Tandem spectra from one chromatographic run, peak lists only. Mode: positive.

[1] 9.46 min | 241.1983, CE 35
59.0309 3
62.9894 2
75.0258 100
77.0414 2
93.0363 69
115.0569 6
116.0522 8
241.1976 5

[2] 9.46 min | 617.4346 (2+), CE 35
89.0593 100
101.0956 19
103.0749 22
133.0854 57
145.1219 32
159.1375 46
177.1116 20
178.2916 18
203.1634 22
600.4395 15

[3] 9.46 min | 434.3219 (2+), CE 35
89.0594 100
101.0957 18
103.0750 15
133.0855 26
145.1220 34
147.1012 14
159.1375 13
189.1482 12
191.1274 11
203.1637 13

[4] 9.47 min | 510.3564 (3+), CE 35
104.1069 37
124.9997 2
133.0858 4
145.1222 2
177.1122 2
184.0733 74
258.1100 2
327.2893 3
492.3443 11
510.3547 100

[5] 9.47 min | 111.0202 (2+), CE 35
42.0337 33
75.9352 14
88.5030 100
93.9458 5
97.5083 34
100.0110 80
115.9639 4
116.9617 76
134.9724 36
157.9884 16

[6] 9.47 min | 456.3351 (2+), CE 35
87.0438 12
89.0595 100
101.0959 13
103.0751 25
133.0857 42
145.1222 17
147.1015 16
159.1378 28
177.1121 12
203.1641 14

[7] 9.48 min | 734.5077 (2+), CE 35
101.0956 16
103.0748 18
133.0853 93
145.1217 56
147.1009 24
177.1115 37
184.0726 17
189.1479 23
191.1271 19
734.5057 100

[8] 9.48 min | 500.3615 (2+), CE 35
87.0438 16
89.0594 100
101.0594 14
103.0750 28
115.1114 11
133.0855 56
147.1011 15
159.1375 37
177.1118 16
191.1275 12

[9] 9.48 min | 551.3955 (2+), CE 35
87.0437 11
89.0594 100
101.0957 16
131.1063 10
133.0855 31
145.1219 43
147.1012 11
177.1117 12
189.1481 16
191.1274 12

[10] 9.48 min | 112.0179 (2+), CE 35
42.0337 23
58.9324 3
75.9351 13
88.5029 100
89.0045 3
97.5081 23
100.0108 39
116.9616 62
134.9720 16
157.9880 5

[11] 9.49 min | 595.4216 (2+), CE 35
89.0593 100
103.0749 16
133.0854 70
145.1218 32
147.1011 18
159.1374 33
177.1116 26
191.1271 20
203.1634 20
595.4205 20

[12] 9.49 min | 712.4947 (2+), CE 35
101.0957 19
131.1062 21
133.0854 85
145.1218 73
147.1011 19
177.1117 37
178.2870 26
189.1481 32
191.1275 18
712.4943 100

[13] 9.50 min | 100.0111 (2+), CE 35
42.0337 23
43.0177 100
44.0129 31
44.0493 24
55.0176 22
55.0540 79
56.0493 26
58.0285 36
72.0805 31
178.2867 87

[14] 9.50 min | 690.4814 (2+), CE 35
101.0956 22
103.0749 22
133.0854 100
145.1217 88
147.1010 28
177.1116 38
178.2913 26
189.1480 41
191.1272 30
690.4799 84

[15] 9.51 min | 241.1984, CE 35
59.0309 3
75.0258 100
77.0414 2
93.0363 71
115.0569 6
116.0522 8
241.1977 4

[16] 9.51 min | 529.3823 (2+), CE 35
87.0438 11
89.0594 100
101.0958 18
103.0750 14
131.1064 11
133.0856 28
145.1221 43
147.1013 14
189.1483 17
191.1276 13

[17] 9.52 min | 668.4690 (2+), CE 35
89.0593 100
101.0956 14
103.0749 13
133.0854 59
145.1218 56
147.1010 15
177.1116 25
189.1480 30
191.1272 16
668.4660 53

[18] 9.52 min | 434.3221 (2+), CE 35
87.0438 13
89.0594 100
101.0594 13
103.0749 34
133.0854 40
145.1219 13
147.1011 19
159.1375 35
178.2899 16
191.1273 14

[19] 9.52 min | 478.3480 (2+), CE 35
87.0437 15
89.0593 100
101.0593 16
103.0749 31
115.1113 15
133.0854 52
147.1011 21
159.1375 33
177.1118 17
224.0626 24

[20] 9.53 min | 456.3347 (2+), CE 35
87.0437 14
89.0594 100
101.0593 14
103.0749 34
133.0854 48
147.1012 19
159.1375 32
177.1117 15
178.2847 11
191.1273 14

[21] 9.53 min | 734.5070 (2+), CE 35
103.0748 22
133.0852 91
145.1217 27
147.1009 21
159.1372 28
177.1115 31
178.2878 22
184.0726 27
191.1271 19
734.5055 100

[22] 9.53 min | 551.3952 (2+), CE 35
87.0437 14
89.0594 100
101.0957 15
103.0749 14
133.0854 39
145.1219 28
159.1375 25
177.1116 14
178.2905 28
191.1272 13

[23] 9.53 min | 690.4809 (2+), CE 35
103.0749 24
133.0854 100
145.1218 49
147.1010 23
149.6066 27
149.6167 32
149.6270 19
177.1115 34
191.1272 18
203.1635 18

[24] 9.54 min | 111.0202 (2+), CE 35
42.0337 36
58.9324 5
75.9352 16
88.5030 100
93.9457 6
97.5083 40
100.0110 85
116.9617 80
134.9723 42
157.9883 20

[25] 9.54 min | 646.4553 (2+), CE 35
89.0593 100
101.0956 16
131.1062 13
133.0854 48
145.1218 52
147.1011 14
177.1116 18
189.1480 26
191.1272 17
646.4531 34

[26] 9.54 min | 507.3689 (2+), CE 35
87.0438 10
89.0594 100
101.0958 18
103.0750 14
131.1064 12
133.0856 26
145.1221 41
147.1013 14
189.1483 16
191.1277 12

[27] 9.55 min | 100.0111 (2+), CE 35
43.0177 67
44.0494 19
55.0540 62
56.0493 20
58.0285 24
72.0441 27
72.0805 24
77.0415 19
83.0853 17
178.2892 100

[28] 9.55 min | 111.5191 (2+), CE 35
42.0337 29
75.9351 14
88.5029 100
89.0046 4
97.5081 23
100.0108 41
111.5188 8
116.9616 67
134.9721 17
157.9880 6

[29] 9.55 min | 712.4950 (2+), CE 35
103.0749 23
131.1062 16
133.0854 75
145.1218 31
147.1011 17
149.6100 18
159.1375 35
177.1117 29
203.1636 17
712.4944 100

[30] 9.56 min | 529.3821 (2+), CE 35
87.0438 15
89.0595 100
101.0959 16
103.0751 24
133.0857 41
145.1222 27
159.1378 32
177.1122 15
191.1278 13
203.1641 14

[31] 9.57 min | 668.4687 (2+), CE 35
89.0593 100
103.0749 18
133.0854 68
145.1219 44
147.1011 15
159.1374 21
177.1116 24
191.1274 15
203.1634 23
668.4666 45

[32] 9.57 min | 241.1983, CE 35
55.0540 2
59.0309 3
75.0258 100
77.0414 2
93.0363 67
115.0570 6
116.0522 8
241.1978 5

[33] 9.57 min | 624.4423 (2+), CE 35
89.0594 100
101.0957 18
131.1062 17
133.0854 50
145.1218 57
147.1011 18
177.1116 22
189.1480 27
191.1272 17
624.4398 19

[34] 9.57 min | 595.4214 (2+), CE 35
89.0593 100
103.0749 30
133.0854 78
147.1010 22
149.6034 22
149.6136 33
149.6238 22
159.1374 59
177.1118 28
595.4198 26

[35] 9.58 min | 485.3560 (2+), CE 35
89.0594 100
101.0958 19
103.0750 16
131.1064 11
133.0856 23
145.1221 42
147.1013 13
189.1483 15
191.1276 13
203.1639 12

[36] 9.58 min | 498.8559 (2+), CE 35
87.0437 13
89.0594 100
101.0957 16
103.0750 20
133.0855 38
145.1219 28
147.1011 15
159.1375 17
191.1274 11
203.1636 14

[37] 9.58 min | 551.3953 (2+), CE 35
87.0438 16
89.0594 100
101.0594 12
103.0751 30
133.0857 51
145.1221 18
147.1014 17
159.1378 41
177.1121 17
191.1277 13

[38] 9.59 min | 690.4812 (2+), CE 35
101.0592 17
103.0748 26
133.0854 100
145.1217 30
147.1011 23
159.1374 50
177.1115 29
191.1271 23
203.1635 21
690.4796 95

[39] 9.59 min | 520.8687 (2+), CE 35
87.0438 15
89.0594 100
103.0750 27
104.1066 36
133.0856 51
145.1220 15
147.1012 16
159.1377 30
178.2899 17
184.0732 88

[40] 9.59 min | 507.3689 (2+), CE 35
87.0438 14
89.0594 100
101.0958 17
103.0751 22
133.0857 41
145.1221 27
147.1013 16
159.1377 28
191.1277 14
203.1640 17

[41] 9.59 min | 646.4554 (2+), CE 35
89.0593 100
103.0749 16
133.0854 66
145.1218 36
147.1010 18
159.1375 20
177.1116 28
191.1271 19
203.1634 18
646.4534 42

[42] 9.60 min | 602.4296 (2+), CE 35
89.0593 100
101.0957 16
131.1062 15
133.0854 44
145.1218 53
147.1010 19
177.1116 18
189.1480 24
191.1273 17
602.4259 16

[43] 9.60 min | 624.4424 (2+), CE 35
89.0593 100
103.0750 17
131.1062 18
133.0854 48
145.1219 42
149.6019 20
149.6117 27
149.6221 21
177.1118 19
189.1480 24

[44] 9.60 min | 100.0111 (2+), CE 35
43.0176 100
55.0176 21
55.0540 78
57.0445 18
58.0285 23
72.0442 20
72.0805 31
75.0257 16
77.0414 26
178.2870 16

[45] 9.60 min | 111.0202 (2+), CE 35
42.0336 30
58.9324 4
75.9350 14
88.5028 100
93.9455 3
97.5081 26
100.0108 47
116.9615 71
134.9720 18
157.9879 7

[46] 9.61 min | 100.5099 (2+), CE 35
42.0337 11
43.0177 57
44.0129 5
55.0540 12
58.0285 4
59.0309 3
59.0601 30
60.0441 100
72.0805 5
178.2898 16

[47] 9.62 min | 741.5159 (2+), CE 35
101.0957 18
117.0907 17
131.1063 16
133.0855 76
145.1220 63
147.1013 18
177.1119 30
189.1483 30
191.1275 23
741.5173 100

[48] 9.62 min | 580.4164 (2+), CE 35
89.0593 100
101.0957 18
103.0749 15
131.1062 15
133.0854 41
145.1218 60
147.1011 21
177.1116 17
189.1480 30
191.1272 20

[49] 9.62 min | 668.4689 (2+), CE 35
89.0593 100
101.0593 17
103.0748 25
133.0853 74
145.1218 21
147.1011 23
159.1373 50
177.1115 29
178.2906 24
668.4666 56

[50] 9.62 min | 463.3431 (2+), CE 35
89.0594 100
101.0958 20
103.0750 18
133.0856 20
145.1220 38
147.1013 15
159.1376 11
189.1483 12
191.1276 11
203.1639 14

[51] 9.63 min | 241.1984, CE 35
55.0540 2
59.0309 3
75.0258 100
93.0363 72
115.0569 7
116.0522 9
241.1976 6

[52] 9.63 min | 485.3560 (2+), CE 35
89.0593 100
101.0593 12
101.0956 17
103.0749 28
133.0854 41
145.1218 26
147.1010 17
159.1374 37
191.1272 16
203.1635 19

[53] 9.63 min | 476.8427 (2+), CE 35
87.0438 13
89.0594 100
101.0594 14
101.0958 16
103.0751 27
133.0857 40
145.1221 21
147.1014 16
159.1378 30
203.1641 13

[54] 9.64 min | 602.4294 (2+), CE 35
89.0593 100
101.0956 17
103.0749 21
133.0854 61
145.1218 31
147.1010 16
159.1373 24
177.1116 20
191.1272 20
203.1636 22

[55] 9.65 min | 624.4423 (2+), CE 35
89.0593 100
103.0749 30
133.0853 85
145.1217 37
147.1011 19
159.1374 54
177.1115 25
178.2896 32
191.1273 23
624.4400 27

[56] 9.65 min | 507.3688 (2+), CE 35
87.0438 15
89.0594 100
101.0594 14
101.0957 13
103.0750 35
133.0855 53
145.1219 14
147.1012 19
159.1375 40
177.1118 13

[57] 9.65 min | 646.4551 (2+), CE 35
89.0593 100
103.0749 31
133.0854 72
145.1217 22
147.1011 23
159.1374 52
177.1118 24
178.2852 36
191.1273 20
646.4531 51

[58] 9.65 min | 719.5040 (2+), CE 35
101.0957 28
103.0749 35
131.1061 28
133.0854 100
145.1218 65
147.1010 31
159.1374 53
177.1116 30
189.1481 32
203.1636 29

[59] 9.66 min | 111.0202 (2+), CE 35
42.0337 39
58.9324 5
75.9352 15
88.5030 100
93.9457 5
97.5082 41
100.0109 89
116.9617 88
134.9723 48
157.9883 23

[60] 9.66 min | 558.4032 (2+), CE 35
87.0437 13
89.0594 100
101.0957 17
103.0750 14
131.1062 11
133.0855 30
145.1219 42
147.1012 14
189.1481 15
191.1273 13

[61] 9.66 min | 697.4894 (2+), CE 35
101.0956 27
131.1060 21
133.0853 92
145.1217 93
147.1009 32
177.1115 32
178.2899 34
189.1479 48
191.1271 31
697.4885 100

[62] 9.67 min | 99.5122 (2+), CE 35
42.0337 36
43.0176 100
44.0129 27
55.0176 26
55.0540 83
56.0492 27
58.0285 25
58.0649 26
72.0805 42
77.0413 24

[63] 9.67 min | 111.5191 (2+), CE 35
42.0337 26
75.9351 12
88.5029 100
89.0045 4
97.5081 20
100.0108 41
111.5188 6
116.9615 63
134.9720 14
157.9879 5

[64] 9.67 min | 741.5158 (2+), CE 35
103.0748 24
133.0853 92
145.1217 36
147.1009 21
159.1374 44
177.1115 30
178.2862 33
191.1271 20
203.1632 22
741.5139 100

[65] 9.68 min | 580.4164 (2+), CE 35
89.0593 100
103.0749 20
131.1060 18
133.0854 56
145.1217 41
147.1011 20
159.1373 34
177.1116 17
191.1272 22
203.1635 24

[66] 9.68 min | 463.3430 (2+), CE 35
87.0438 14
89.0595 100
101.0959 18
103.0751 36
133.0857 39
145.1222 21
147.1015 21
159.1378 40
191.1278 15
203.1641 16

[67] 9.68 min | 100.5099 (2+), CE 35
42.0336 11
43.0176 52
44.0129 3
55.0539 14
58.0284 3
59.0601 25
60.0441 100
72.0804 4
77.0414 3
178.2920 3

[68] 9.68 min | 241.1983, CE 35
55.0540 2
59.0309 3
75.0258 100
93.0363 68
115.0570 7
116.0523 9
241.1978 5

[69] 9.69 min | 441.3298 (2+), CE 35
89.0594 100
101.0593 13
101.0957 22
103.0750 27
133.0854 23
145.1219 31
147.1012 16
159.1375 25
191.1273 12
203.1636 20

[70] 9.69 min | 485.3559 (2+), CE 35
89.0594 100
103.0750 42
115.1113 17
133.0855 59
147.1012 22
159.1375 43
173.1532 19
177.1117 16
178.2888 19
191.1273 16

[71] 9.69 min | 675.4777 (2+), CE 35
101.0958 17
103.0750 22
133.0856 46
145.1220 51
147.1012 16
159.1377 25
177.1120 18
178.2880 28
184.0732 100
189.1484 24

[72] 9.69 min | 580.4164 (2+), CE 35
89.0593 100
103.0749 26
133.0854 67
145.1218 32
147.1011 22
149.6077 32
149.6182 35
149.6281 21
159.1374 41
177.1115 21

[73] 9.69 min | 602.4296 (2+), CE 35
89.0592 100
103.0748 38
133.0853 80
145.1218 21
147.1008 28
159.1373 59
177.1116 28
178.2834 19
191.1270 19
602.4259 21

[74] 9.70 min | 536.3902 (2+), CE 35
89.0594 100
101.0957 19
103.0750 16
131.1063 12
133.0855 25
145.1219 48
147.1011 15
189.1481 18
191.1273 15
203.1637 14

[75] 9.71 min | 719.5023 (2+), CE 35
101.0593 18
103.0749 39
133.0854 100
145.1218 36
147.1010 23
159.1375 51
177.1117 38
178.2913 30
191.1273 30
203.1635 21

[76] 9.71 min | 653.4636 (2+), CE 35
89.0593 100
101.0956 19
131.1061 14
133.0854 49
145.1218 59
147.1011 19
177.1116 19
189.1480 25
191.1272 18
653.4620 35

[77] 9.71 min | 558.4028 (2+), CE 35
87.0438 13
89.0595 100
101.0959 14
103.0751 22
133.0857 41
145.1222 29
147.1014 17
159.1378 28
191.1277 14
203.1641 16

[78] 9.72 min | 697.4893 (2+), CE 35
103.0749 31
133.0854 100
145.1219 42
147.1011 29
159.1375 52
177.1117 34
178.2860 30
191.1273 30
203.1635 26
697.4887 91

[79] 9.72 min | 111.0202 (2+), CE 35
42.0337 39
58.9324 4
75.9351 17
88.5030 100
93.9457 5
97.5082 39
100.0109 87
116.9617 89
134.9723 50
157.9883 25

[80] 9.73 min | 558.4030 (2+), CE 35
89.0594 100
101.0957 14
103.0750 35
133.0855 47
145.1219 20
147.1011 17
159.1375 28
177.1118 13
178.2927 17
191.1275 14

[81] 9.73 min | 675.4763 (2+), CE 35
101.0956 27
103.0749 28
133.0854 87
145.1218 36
147.1009 27
159.1373 33
177.1116 34
178.2903 82
184.0730 100
191.1272 24

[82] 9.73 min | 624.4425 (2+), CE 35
89.0593 100
103.0749 28
133.0854 78
147.1011 22
149.6081 35
149.6186 35
149.6284 23
159.1374 39
177.1115 32
624.4415 30

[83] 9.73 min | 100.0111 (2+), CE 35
42.0337 14
43.0177 69
44.0130 16
44.0494 17
55.0540 54
56.0494 15
58.0286 15
72.0442 14
72.0805 33
178.2876 100

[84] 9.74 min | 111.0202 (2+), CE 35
42.0337 30
58.9324 3
75.9351 15
88.5029 100
89.0045 4
97.5082 25
100.0109 44
116.9616 77
134.9721 18
157.9881 7

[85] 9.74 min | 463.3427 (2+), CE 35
87.0438 13
89.0594 100
101.0594 18
103.0750 46
115.1114 15
133.0856 49
147.1012 24
159.1375 42
178.2864 14
191.1275 16

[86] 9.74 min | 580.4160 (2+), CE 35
89.0593 100
103.0749 40
133.0854 85
145.1218 23
147.1010 32
159.1374 68
177.1117 28
191.1273 24
203.1636 20
580.4144 27

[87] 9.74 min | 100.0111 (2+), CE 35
42.0336 10
43.0177 50
44.0129 3
55.0540 11
58.0284 3
59.0601 28
60.0441 100
72.0804 4
77.0414 3
178.2878 4

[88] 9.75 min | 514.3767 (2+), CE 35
89.0594 100
101.0958 17
103.0751 17
131.1064 13
133.0856 24
145.1221 39
147.1013 15
189.1484 12
191.1277 11
203.1639 15

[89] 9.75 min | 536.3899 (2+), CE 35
89.0595 100
101.0959 19
103.0751 27
131.1064 14
133.0857 40
145.1221 30
147.1014 20
159.1378 34
191.1277 17
203.1641 20

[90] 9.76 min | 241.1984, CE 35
59.0309 3
75.0258 100
93.0363 68
115.0570 8
116.0523 9
241.1978 6

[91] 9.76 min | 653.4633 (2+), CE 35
89.0593 100
103.0749 22
131.1061 19
133.0854 66
145.1218 38
147.1010 22
159.1375 35
177.1117 22
203.1634 27
653.4619 39

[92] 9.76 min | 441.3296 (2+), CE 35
87.0438 13
89.0594 100
101.0594 21
103.0750 43
115.1114 14
133.0855 40
147.1013 27
159.1375 38
173.1532 14
178.2896 29

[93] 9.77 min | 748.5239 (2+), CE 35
103.0748 21
131.1061 21
133.0853 90
145.1217 71
147.1009 27
177.1115 33
189.1479 32
191.1271 27
203.1634 19
748.5218 100

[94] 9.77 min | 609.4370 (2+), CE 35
89.0594 100
101.0957 16
103.0749 17
133.0854 39
145.1219 56
147.1011 20
178.2903 20
189.1481 24
191.1273 18
609.4351 16

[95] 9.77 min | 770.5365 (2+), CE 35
103.0749 16
133.0853 59
145.1217 32
147.1010 15
159.1373 24
177.1115 21
178.2843 14
184.0727 28
189.1480 14
770.5352 100

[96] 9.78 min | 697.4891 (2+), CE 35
103.0749 35
133.0854 100
145.1217 23
147.1011 28
149.6118 35
149.6223 24
159.1374 62
177.1117 32
191.1273 22
697.4883 82

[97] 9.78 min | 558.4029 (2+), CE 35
87.0438 18
89.0595 100
101.0594 18
103.0751 34
133.0857 56
147.1015 23
159.1378 47
177.1122 14
178.2899 14
191.1277 16

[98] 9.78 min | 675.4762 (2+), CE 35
103.0750 15
133.0857 36
145.1221 12
147.1013 10
159.1377 23
177.1118 12
178.2884 13
184.0732 100
203.1639 9
675.4784 19

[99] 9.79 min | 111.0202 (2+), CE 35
42.0337 41
58.9324 5
75.9352 16
88.5030 100
93.9457 5
97.5083 40
100.0110 89
116.9617 91
134.9723 45
157.9883 23

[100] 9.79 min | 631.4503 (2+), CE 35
89.0593 100
103.0749 32
133.0854 62
145.1218 39
147.1009 26
159.1374 32
178.2893 30
191.1271 23
203.1634 27
631.4466 21

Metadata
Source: Homo sapiens
Acquired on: Thermo Orbitrap Fusion Lumos Tribrid
Study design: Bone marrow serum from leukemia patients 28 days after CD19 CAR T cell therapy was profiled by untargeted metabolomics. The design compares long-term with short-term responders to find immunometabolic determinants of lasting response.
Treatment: CD19 CAR T cell therapy
Method: reversed-phase positive
Time: day 28 after CAR T infusion
Clinical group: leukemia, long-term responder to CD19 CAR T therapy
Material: bone marrow serum
Dataset: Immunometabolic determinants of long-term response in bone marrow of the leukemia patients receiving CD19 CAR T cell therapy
